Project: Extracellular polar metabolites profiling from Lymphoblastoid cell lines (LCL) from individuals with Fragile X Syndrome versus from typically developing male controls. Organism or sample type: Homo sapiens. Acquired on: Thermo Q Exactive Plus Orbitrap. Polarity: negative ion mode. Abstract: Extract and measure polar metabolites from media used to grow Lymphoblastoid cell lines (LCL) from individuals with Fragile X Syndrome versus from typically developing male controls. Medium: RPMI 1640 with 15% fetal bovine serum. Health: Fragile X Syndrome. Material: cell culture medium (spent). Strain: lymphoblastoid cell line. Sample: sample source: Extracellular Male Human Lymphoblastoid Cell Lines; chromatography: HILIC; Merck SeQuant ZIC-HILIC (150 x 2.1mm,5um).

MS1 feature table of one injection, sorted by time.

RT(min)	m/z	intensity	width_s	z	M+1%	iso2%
6.72	104.024	7.8e4	20	-	-	-
6.72	167.057	7.8e4	24	-	-	-
6.72	154.086	7.7e4	93	-	-	-
6.72	185.046	7.4e4	16	-	-	-
6.72	199.033	7.3e4	11	-	-	-
6.72	143.035	7.2e4	27	-	-	-
6.72	170.046	6.8e4	14	-	-	-
6.72	273.883	6.6e4	26	-	-	-
6.72	188.093	6.5e4	34	-	-	-
6.72	218.104	6.1e4	27	-	-	-
6.72	189.041	5.6e4	10	-	-	-
6.72	136.014	5.5e4	23	-	-	-
6.72	106.917	4.9e4	7	-	-	-
6.74	573.116	1.1e5	17	1	30	-
6.76	184.960	6.5e4	72	-	-	-
6.76	110.999	4.6e4	11	-	-	-
6.79	154.946	8.8e4	32	-	-	-
6.79	103.998	7.1e4	66	-	-	-
6.79	88.996	6.7e4	39	-	-	-
6.79	78.966	6.1e4	49	-	-	-
6.79	172.046	5.9e4	17	-	-	-
6.79	251.101	5.2e4	10	-	-	-
6.79	221.154	4.5e4	46	-	-	-
6.81	172.957	2.1e5	37	-	-	-
6.81	156.056	1.1e5	26	-	-	-
6.81	199.062	9.6e4	23	-	-	-
6.81	162.892	8.7e4	88	-	-	-
6.81	185.111	7.9e4	88	-	-	-
6.81	285.039	7.6e4	14	-	-	-
6.81	203.057	6.9e4	10	-	-	-
6.81	132.922	6.7e4	22	-	-	-
6.81	217.108	6.4e4	16	-	-	-
6.81	172.070	5.9e4	17	-	-	-
6.81	156.894	5.9e4	23	-	-	-
6.81	185.046	5.8e4	9	-	-	-
6.81	165.018	5.6e4	49	-	-	-
6.81	138.019	5.3e4	30	-	-	-
6.81	94.040	5.0e4	10	-	-	-
6.81	185.118	4.8e4	40	-	-	-
6.84	115.919	4.1e5	22	-	-	-
6.84	300.040	1.9e5	25	-	-	-
6.84	101.932	5.5e4	11	-	-	-
6.84	317.112	5.1e4	14	1	9	-
6.84	116.920	5.0e4	10	-	-	-
6.84	119.043	4.8e4	9	-	-	-
6.84	124.039	4.4e4	10	-	-	-
6.86	149.044	4.1e5	16	-	-	-
6.86	88.039	2.9e5	21	-	-	-
6.86	187.108	1.1e5	14	-	-	-
6.86	230.971	1.1e5	11	-	-	-
6.86	169.097	1.0e5	69	-	-	-
6.86	173.056	7.7e4	17	-	-	-
6.86	279.992	7.1e4	11	-	-	-
6.86	115.052	6.8e4	10	-	-	-
6.86	142.050	6.0e4	33	-	-	-
6.86	351.050	5.2e4	13	-	-	-
6.86	127.075	4.8e4	24	-	-	-
6.86	126.055	4.3e4	6	-	-	-
6.86	213.981	4.3e4	9	-	-	-
6.86	405.105	1.3e5	10	1	21	-
6.88	236.002	2.2e5	11	1	2	-
6.88	217.991	2.1e5	11	-	-	-
6.88	265.074	1.4e5	9	-	-	-
6.88	255.035	1.1e5	11	-	-	-
6.88	249.981	1.1e5	12	-	-	-
6.88	333.012	9.4e4	9	1	8	-
6.88	142.040	8.3e4	43	-	-	-
6.88	119.049	5.9e4	10	-	-	-
6.88	354.032	5.9e4	11	1	13	-
6.88	391.155	5.6e4	14	1	18	-
6.88	332.136	5.4e4	9	-	-	-
6.88	217.072	4.8e4	9	-	-	-
6.88	275.987	4.6e4	11	-	-	-
6.88	354.960	4.5e4	10	-	-	-
6.88	201.124	4.4e4	9	-	-	-
6.88	96.984	4.2e4	19	-	-	-
6.91	202.048	4.0e5	17	-	-	-
6.91	383.123	3.7e5	10	1	20	-
6.91	311.116	2.9e5	9	1	11	-
6.91	170.996	2.3e5	17	-	-	-
6.91	265.044	2.3e5	11	1	13	-
6.91	276.983	1.7e5	11	1	16	-
6.91	114.018	1.5e5	13	-	-	-
6.91	117.020	1.3e5	11	-	-	-
6.91	135.066	1.0e5	34	-	-	-
6.91	163.039	9.2e4	14	-	-	-
6.91	156.077	7.5e4	11	-	-	-
6.91	176.082	7.4e4	46	-	-	-
6.91	310.119	7.3e4	9	-	-	-
6.91	215.093	7.2e4	55	-	-	-
6.91	164.065	6.0e4	7	-	-	-
6.91	155.045	5.8e4	21	-	-	-
6.91	251.986	5.6e4	11	-	-	-
6.91	118.003	5.4e4	24	-	-	-
6.91	100.003	5.1e4	19	-	-	-
6.91	122.071	4.4e4	9	-	-	-
6.91	229.073	4.2e4	6	-	-	-
6.93	105.988	1.2e5	98	-	-	-
6.93	239.105	9.9e4	11	-	-	-
6.93	242.041	9.5e4	19	1	8	-
